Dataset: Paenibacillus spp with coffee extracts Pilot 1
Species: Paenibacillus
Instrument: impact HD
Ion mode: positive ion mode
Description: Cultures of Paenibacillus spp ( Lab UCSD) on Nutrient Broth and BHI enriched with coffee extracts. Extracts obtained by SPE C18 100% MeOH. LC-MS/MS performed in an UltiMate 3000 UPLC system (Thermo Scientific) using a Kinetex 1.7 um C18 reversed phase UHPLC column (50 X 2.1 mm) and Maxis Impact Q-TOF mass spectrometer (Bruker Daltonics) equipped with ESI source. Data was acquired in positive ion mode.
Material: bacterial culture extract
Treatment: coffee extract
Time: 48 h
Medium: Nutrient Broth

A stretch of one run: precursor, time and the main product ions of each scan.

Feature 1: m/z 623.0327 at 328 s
data <- data.frame(mz = c(540.004, 623.031, 477.986, 558.015, 393.964, 475.990, 455.983, 331.945, 413.972, 415.967, 351.952, 541.007, 289.932, 290.916),
  intensity = c(100, 76, 40, 34, 28, 25, 22, 17, 16, 16, 11, 10, 8, 6))

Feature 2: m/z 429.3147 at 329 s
data <- data.frame(mz = c(429.312, 182.930, 155.059, 104.965, 127.060),
  intensity = c(100, 11, 8, 7, 7))

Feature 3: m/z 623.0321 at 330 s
data <- data.frame(mz = c(540.004, 623.031, 477.985, 558.014, 393.964, 475.991, 455.983, 413.970, 331.943, 415.968, 351.952, 541.008, 457.979, 289.932),
  intensity = c(100, 80, 40, 32, 26, 24, 19, 17, 16, 12, 9, 9, 8, 7))

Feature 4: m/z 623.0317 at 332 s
data <- data.frame(mz = c(540.004, 623.032, 477.986, 558.015, 475.990, 393.964, 455.982, 413.972, 331.944, 415.967, 289.932, 351.951, 541.007, 457.977),
  intensity = c(100, 69, 39, 36, 25, 24, 20, 16, 16, 13, 10, 10, 9, 7))

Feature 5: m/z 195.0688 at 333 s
data <- data.frame(mz = c(138.042, 195.069, 110.044, 123.017, 83.029, 109.012),
  intensity = c(100, 27, 22, 18, 10, 5))

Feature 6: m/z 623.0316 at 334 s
data <- data.frame(mz = c(540.004, 623.031, 477.985, 558.016, 393.964, 475.989, 455.983, 413.971, 331.944, 415.967, 351.951, 541.007, 289.932, 329.948),
  intensity = c(100, 72, 39, 34, 28, 25, 21, 18, 15, 14, 11, 10, 9, 6))

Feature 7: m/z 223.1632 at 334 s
data <- data.frame(mz = c(137.046, 223.164, 181.115, 180.106, 138.052, 109.048),
  intensity = c(100, 42, 17, 16, 10, 4))

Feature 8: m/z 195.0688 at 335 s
data <- data.frame(mz = c(138.042, 195.069, 110.044, 123.017, 83.029, 109.013),
  intensity = c(100, 30, 30, 17, 8, 5))

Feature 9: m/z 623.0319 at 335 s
data <- data.frame(mz = c(540.003, 623.031, 477.985, 558.014, 393.964, 455.981, 475.991, 413.970, 331.944, 415.966, 541.006, 351.952, 289.930, 457.979),
  intensity = c(100, 74, 39, 33, 25, 24, 24, 16, 14, 13, 10, 8, 8, 8))

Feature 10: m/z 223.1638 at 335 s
data <- data.frame(mz = c(137.046, 223.163, 180.105, 181.113, 109.049, 138.052),
  intensity = c(100, 34, 20, 17, 7, 6))

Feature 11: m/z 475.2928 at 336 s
data <- data.frame(mz = c(251.032, 307.099, 363.162, 308.102, 104.963, 252.035, 364.167, 195.068, 172.957, 155.057, 269.040),
  intensity = c(100, 66, 47, 19, 13, 12, 10, 7, 6, 5, 4))

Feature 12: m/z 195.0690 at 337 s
data <- data.frame(mz = c(138.042, 110.044, 195.068, 123.017, 83.029, 109.012),
  intensity = c(100, 24, 22, 16, 9, 6))

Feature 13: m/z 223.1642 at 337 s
data <- data.frame(mz = c(137.047, 223.163, 181.113, 180.104, 138.051, 109.049),
  intensity = c(100, 50, 25, 21, 11, 8))

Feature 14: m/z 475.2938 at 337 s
data <- data.frame(mz = c(251.033, 307.098, 363.163, 364.168, 252.037, 308.103, 186.976),
  intensity = c(100, 72, 47, 17, 17, 17, 5))

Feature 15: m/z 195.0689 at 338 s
data <- data.frame(mz = c(138.042, 110.043, 195.068, 123.017, 83.029, 109.012),
  intensity = c(100, 25, 21, 14, 6, 5))

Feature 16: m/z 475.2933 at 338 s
data <- data.frame(mz = c(251.032, 307.098, 363.163, 252.036, 308.102, 364.166),
  intensity = c(100, 81, 50, 16, 15, 12))

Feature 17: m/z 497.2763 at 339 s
data <- data.frame(mz = c(497.278, 441.210, 442.215, 195.066, 385.144, 128.926, 104.964),
  intensity = c(100, 38, 14, 5, 4, 3, 3))

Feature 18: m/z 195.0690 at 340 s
data <- data.frame(mz = c(138.042, 110.044, 195.069, 123.017, 83.029, 139.045),
  intensity = c(100, 32, 27, 20, 6, 4))

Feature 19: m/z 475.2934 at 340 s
data <- data.frame(mz = c(251.032, 307.097, 363.163, 364.166, 308.103, 252.037),
  intensity = c(100, 80, 43, 14, 14, 13))

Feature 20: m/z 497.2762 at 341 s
data <- data.frame(mz = c(497.275, 441.210, 442.216, 186.976, 443.214),
  intensity = c(100, 31, 12, 3, 3))

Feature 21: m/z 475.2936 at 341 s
data <- data.frame(mz = c(251.032, 307.098, 363.163, 252.037, 308.103, 364.166),
  intensity = c(100, 63, 40, 13, 12, 9))

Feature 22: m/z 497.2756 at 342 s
data <- data.frame(mz = c(497.273, 441.211, 442.211, 104.966, 195.070, 385.144, 443.218, 136.055, 110.042),
  intensity = c(100, 27, 16, 4, 4, 3, 2, 2, 2))

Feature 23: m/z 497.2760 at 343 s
data <- data.frame(mz = c(497.274, 441.212, 442.218, 385.145, 186.974, 443.213, 104.963),
  intensity = c(100, 39, 13, 6, 4, 4, 4))

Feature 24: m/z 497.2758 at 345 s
data <- data.frame(mz = c(497.277, 441.211, 442.216, 186.976, 459.227, 129.073),
  intensity = c(100, 38, 16, 5, 4, 3))

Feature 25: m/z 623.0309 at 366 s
data <- data.frame(mz = c(540.004, 623.031, 477.986, 558.016, 475.990, 393.962, 455.983, 415.967, 413.970, 331.943, 351.951, 289.930, 541.005, 457.979),
  intensity = c(100, 73, 47, 35, 27, 27, 21, 16, 14, 13, 11, 9, 8, 7))

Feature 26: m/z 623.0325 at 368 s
data <- data.frame(mz = c(540.004, 623.032, 477.986, 558.013, 393.963, 455.982, 475.989, 413.970, 331.944, 415.967, 541.006, 351.950, 289.931, 457.983),
  intensity = c(100, 68, 42, 33, 24, 23, 22, 17, 13, 11, 9, 8, 7, 7))

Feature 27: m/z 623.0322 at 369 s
data <- data.frame(mz = c(540.005, 623.033, 477.985, 558.016, 475.989, 455.982, 393.963, 415.967, 331.944, 413.971, 541.007, 351.952, 457.980, 289.931),
  intensity = c(100, 74, 40, 31, 24, 22, 21, 19, 18, 18, 11, 9, 9, 6))

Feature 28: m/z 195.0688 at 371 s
data <- data.frame(mz = c(138.042, 110.044, 195.068, 123.017, 83.029, 109.012),
  intensity = c(100, 31, 29, 20, 8, 6))

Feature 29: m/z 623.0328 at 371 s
data <- data.frame(mz = c(540.004, 623.032, 477.986, 558.016, 393.964, 475.989, 455.983, 413.970, 331.945, 415.967, 541.008, 351.952, 289.933, 457.980),
  intensity = c(100, 77, 39, 31, 26, 22, 21, 18, 15, 14, 12, 9, 9, 7))

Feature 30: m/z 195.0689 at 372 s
data <- data.frame(mz = c(138.042, 110.044, 195.069, 123.017, 83.029, 139.045),
  intensity = c(100, 30, 27, 20, 6, 4))

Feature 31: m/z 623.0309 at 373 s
data <- data.frame(mz = c(540.003, 623.031, 477.985, 558.014, 393.964, 475.990, 455.983, 413.970, 415.968, 331.944, 351.952, 541.004, 289.930, 373.958),
  intensity = c(100, 83, 37, 32, 26, 24, 20, 17, 14, 13, 9, 8, 8, 7))

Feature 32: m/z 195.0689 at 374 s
data <- data.frame(mz = c(138.042, 110.044, 195.069, 123.017, 83.029),
  intensity = c(100, 29, 27, 15, 8))

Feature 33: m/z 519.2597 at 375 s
data <- data.frame(mz = c(519.257, 184.869, 104.964, 517.375),
  intensity = c(100, 13, 6, 4))

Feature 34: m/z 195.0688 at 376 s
data <- data.frame(mz = c(138.042, 110.044, 195.068, 123.017, 83.029, 139.045, 109.012),
  intensity = c(100, 26, 21, 16, 7, 5, 4))

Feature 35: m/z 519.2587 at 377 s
data <- data.frame(mz = c(519.258, 184.871, 517.357, 172.962),
  intensity = c(100, 8, 4, 3))

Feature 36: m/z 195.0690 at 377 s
data <- data.frame(mz = c(138.042, 110.043, 195.069, 123.017, 83.029, 109.011),
  intensity = c(100, 29, 24, 18, 9, 5))

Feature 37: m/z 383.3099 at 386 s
data <- data.frame(mz = c(383.310, 326.237, 283.179, 327.239, 341.261, 297.197, 311.213, 340.251, 284.180, 184.868, 312.221, 325.231, 104.961, 280.169),
  intensity = c(100, 65, 37, 15, 14, 9, 9, 8, 7, 7, 5, 5, 4, 4))

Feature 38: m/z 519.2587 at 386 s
data <- data.frame(mz = c(519.259, 184.868, 128.928, 163.018, 104.965, 517.409),
  intensity = c(100, 18, 4, 4, 3, 3))

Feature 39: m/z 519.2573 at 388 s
data <- data.frame(mz = c(519.258, 184.869, 104.963, 517.347, 128.929, 252.865),
  intensity = c(100, 14, 7, 3, 3, 3))

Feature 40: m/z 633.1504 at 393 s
data <- data.frame(mz = c(633.151, 329.234, 357.059, 184.867, 631.479, 330.237, 254.967, 299.045, 631.394, 224.046, 214.951, 305.003, 346.782),
  intensity = c(100, 17, 8, 7, 6, 5, 4, 4, 4, 4, 4, 3, 3))

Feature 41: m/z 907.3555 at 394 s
data <- data.frame(mz = c(907.355, 515.196),
  intensity = c(100, 1))

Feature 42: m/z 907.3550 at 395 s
data <- data.frame(mz = c(907.355, 515.196),
  intensity = c(100, 1))

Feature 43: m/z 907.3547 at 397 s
data <- data.frame(mz = c(907.355, 515.196),
  intensity = c(100, 1))

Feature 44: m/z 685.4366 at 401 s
data <- data.frame(mz = c(685.436, 214.952, 519.254, 104.964, 520.267, 184.869, 553.302, 254.968),
  intensity = c(100, 3, 2, 2, 2, 1, 1, 1))

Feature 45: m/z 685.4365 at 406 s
data <- data.frame(mz = c(685.437, 519.258, 184.871, 214.955, 172.957, 186.974, 520.260, 656.404, 683.438, 228.969),
  intensity = c(100, 4, 3, 2, 1, 1, 1, 1, 1, 1))

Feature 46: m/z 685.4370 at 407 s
data <- data.frame(mz = c(685.436, 214.951, 195.069, 228.968, 520.267, 104.965, 172.958, 683.513, 184.870, 240.952, 519.259, 421.135, 683.411, 200.931),
  intensity = c(100, 1, 1, 1, 1, 1, 1, 1, 1, 1, 1, 1, 1, 1))

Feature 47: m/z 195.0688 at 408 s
data <- data.frame(mz = c(138.042, 110.044, 195.070, 123.017, 83.028, 139.044),
  intensity = c(100, 30, 24, 18, 8, 5))

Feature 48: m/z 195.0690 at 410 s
data <- data.frame(mz = c(138.042, 195.068, 110.044, 123.017, 83.029, 109.012),
  intensity = c(100, 30, 30, 20, 11, 5))

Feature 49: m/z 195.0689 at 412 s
data <- data.frame(mz = c(138.042, 110.043, 195.069, 123.017, 83.030, 139.046, 109.012),
  intensity = c(100, 28, 24, 19, 7, 5, 4))

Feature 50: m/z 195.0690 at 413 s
data <- data.frame(mz = c(138.042, 110.044, 195.069, 123.017, 83.030, 109.012),
  intensity = c(100, 30, 23, 21, 8, 6))

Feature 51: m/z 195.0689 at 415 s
data <- data.frame(mz = c(138.042, 110.044, 195.069, 123.017, 83.029, 139.045, 109.013),
  intensity = c(100, 24, 22, 16, 6, 6, 5))

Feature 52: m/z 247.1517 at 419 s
data <- data.frame(mz = c(124.061, 148.064, 165.092, 107.032, 83.029, 80.918),
  intensity = c(100, 17, 12, 5, 4, 4))

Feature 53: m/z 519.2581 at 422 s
data <- data.frame(mz = c(519.258, 184.869, 517.373, 186.974, 104.964, 90.948, 301.199, 166.985, 64.946, 172.959, 315.180, 437.197, 226.933, 266.884),
  intensity = c(100, 12, 3, 3, 3, 2, 2, 2, 2, 2, 2, 2, 2, 2))

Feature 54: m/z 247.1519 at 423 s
data <- data.frame(mz = c(124.061, 148.062, 165.091, 107.034, 125.062),
  intensity = c(100, 29, 11, 11, 7))

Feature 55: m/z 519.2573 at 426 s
data <- data.frame(mz = c(519.258, 184.869, 104.963, 517.376, 186.973, 128.930, 517.461, 185.874, 252.860, 441.292, 90.949, 298.348),
  intensity = c(100, 11, 5, 4, 3, 2, 2, 2, 2, 2, 2, 2))

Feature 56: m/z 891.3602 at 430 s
data <- data.frame(mz = c(891.361, 415.137, 416.140, 172.957, 158.943, 228.967, 200.934, 104.966, 519.258, 641.459, 499.197, 226.936),
  intensity = c(100, 11, 4, 4, 3, 3, 3, 3, 3, 3, 3, 2))

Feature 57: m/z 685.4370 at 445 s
data <- data.frame(mz = c(685.437, 519.259, 172.959, 186.977, 214.950, 200.935, 104.965, 520.266, 268.988, 683.443, 176.043, 184.869),
  intensity = c(100, 2, 1, 1, 1, 1, 1, 1, 1, 1, 1, 1))

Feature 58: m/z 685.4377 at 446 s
data <- data.frame(mz = c(685.436, 519.260, 214.949, 228.967, 240.950, 254.968, 299.047, 186.974, 104.963, 355.059, 172.961, 520.258),
  intensity = c(100, 2, 1, 1, 1, 1, 1, 1, 1, 1, 1, 1))

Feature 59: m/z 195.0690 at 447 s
data <- data.frame(mz = c(138.042, 195.068, 110.044, 123.017, 139.044),
  intensity = c(100, 28, 21, 21, 4))

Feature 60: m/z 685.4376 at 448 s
data <- data.frame(mz = c(685.436, 520.259, 214.950, 519.254, 186.977, 172.958, 228.967, 240.955, 184.869, 104.965, 266.877),
  intensity = c(100, 1, 1, 1, 1, 1, 1, 1, 1, 1, 1))
